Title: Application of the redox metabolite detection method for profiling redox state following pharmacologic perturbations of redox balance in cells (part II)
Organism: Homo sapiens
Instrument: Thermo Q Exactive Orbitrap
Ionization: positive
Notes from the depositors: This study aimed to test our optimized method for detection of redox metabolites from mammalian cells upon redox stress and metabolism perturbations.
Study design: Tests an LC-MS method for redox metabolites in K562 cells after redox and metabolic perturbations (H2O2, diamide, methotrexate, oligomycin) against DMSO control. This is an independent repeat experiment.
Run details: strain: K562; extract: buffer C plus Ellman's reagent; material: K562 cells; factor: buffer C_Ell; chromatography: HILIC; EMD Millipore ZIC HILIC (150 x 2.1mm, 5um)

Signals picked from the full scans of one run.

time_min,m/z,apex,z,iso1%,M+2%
5.24,399.250,1.0e5,-,-,-
5.24,137.046,8.4e4,-,-,-
5.24,228.123,7.7e4,-,-,-
5.24,144.138,7.2e4,-,-,-
5.24,155.107,7.1e4,-,-,-
5.24,232.118,6.8e4,-,-,-
5.28,837.916,6.2e5,1,62,23
5.28,144.982,3.5e5,-,-,-
5.28,298.114,2.6e5,-,-,-
5.28,217.097,1.6e5,-,-,-
5.28,188.091,1.6e5,-,-,-
5.28,83.060,1.6e5,-,-,-
5.28,462.146,1.5e5,-,-,-
5.28,509.217,1.5e5,-,-,-
5.28,183.113,1.1e5,-,-,-
5.28,199.169,1.1e5,-,-,-
5.28,163.086,9.4e4,-,-,-
5.28,191.110,8.5e4,-,-,-
5.28,323.030,8.4e4,-,-,-
5.28,500.042,7.3e4,-,-,-
5.28,214.099,6.3e4,-,-,-
5.28,358.294,5.6e4,-,-,-
5.28,369.212,5.4e4,-,-,-
5.31,245.149,5.5e5,-,-,-
5.31,258.108,5.0e5,-,-,-
5.31,126.066,4.5e5,-,-,-
5.31,172.116,4.3e5,-,-,-
5.31,136.076,4.3e5,-,-,-
5.31,788.613,4.2e5,-,-,-
5.31,186.076,3.3e5,-,-,-
5.31,138.102,3.2e5,-,-,-
5.31,226.180,3.1e5,-,-,-
5.31,146.060,2.8e5,-,-,-
5.31,239.148,2.5e5,-,-,-
5.31,631.051,2.4e5,-,-,-
5.31,177.127,2.0e5,-,-,-
5.31,420.318,1.9e5,-,-,-
5.31,132.084,1.5e5,-,-,-
5.31,184.181,1.5e5,-,-,-
5.31,747.607,1.5e5,-,-,-
5.31,273.156,1.5e5,-,-,-
5.31,469.436,1.5e5,-,-,-
5.31,514.312,1.5e5,-,-,-
5.31,512.205,1.3e5,-,-,-
5.31,201.123,1.2e5,-,-,-
5.31,744.588,1.1e5,-,-,-
5.31,526.221,1.1e5,-,-,-
5.31,328.011,1.0e5,-,-,-
5.31,250.188,9.4e4,-,-,-
5.31,168.065,9.1e4,-,-,-
5.31,84.508,6.7e4,-,-,-
5.31,126.091,6.6e4,-,-,-
5.35,370.233,1.0e6,1,22,-
5.35,203.102,7.2e5,-,-,-
5.35,732.552,6.6e5,-,-,-
5.35,111.055,5.5e5,-,-,-
5.35,187.107,5.0e5,-,-,-
5.35,132.061,4.6e5,-,-,-
5.35,782.960,4.1e5,1,36,-
5.35,852.887,3.9e5,1,34,-
5.35,271.038,3.3e5,-,-,-
5.35,227.139,3.3e5,-,-,-
5.35,217.118,3.0e5,-,-,-
5.35,386.988,2.9e5,-,-,-
5.35,158.154,2.9e5,-,-,-
5.35,228.195,2.6e5,-,-,-
5.35,560.045,2.2e5,-,-,-
5.35,132.110,2.2e5,-,-,-
5.35,231.073,2.0e5,-,-,-
5.35,208.064,1.8e5,-,-,-
5.35,120.044,1.7e5,-,-,-
5.35,554.334,1.7e5,-,-,-
5.35,632.044,1.6e5,-,-,-
5.35,391.284,1.5e5,-,-,-
5.35,86.118,1.4e5,-,-,-
5.35,138.122,1.4e5,-,-,-
5.35,178.122,1.3e5,-,-,-
5.35,517.421,1.3e5,-,-,-
5.35,735.570,1.2e5,-,-,-
5.35,236.124,1.2e5,-,-,-
5.35,174.112,1.2e5,-,-,-
5.35,208.169,1.2e5,-,-,-
5.35,174.055,1.0e5,-,-,-
5.35,316.150,1.0e5,-,-,-
5.35,560.415,1.0e5,-,-,-
5.35,813.682,9.0e4,-,-,-
5.35,198.112,8.1e4,-,-,-
5.35,94.065,7.9e4,-,-,-
5.35,140.070,7.9e4,-,-,-
5.35,84.509,7.8e4,-,-,-
5.35,92.989,7.2e4,-,-,-
5.35,92.990,7.2e4,-,-,-
5.35,782.566,6.1e4,-,-,-
5.35,388.253,5.7e4,-,-,-
5.35,308.069,5.1e4,-,-,-
5.38,202.180,7.8e5,1,15,-
5.38,133.099,7.6e5,-,-,-
5.38,221.092,7.3e5,1,14,-
5.38,92.110,7.3e5,-,-,-
5.38,132.095,5.9e5,-,-,-
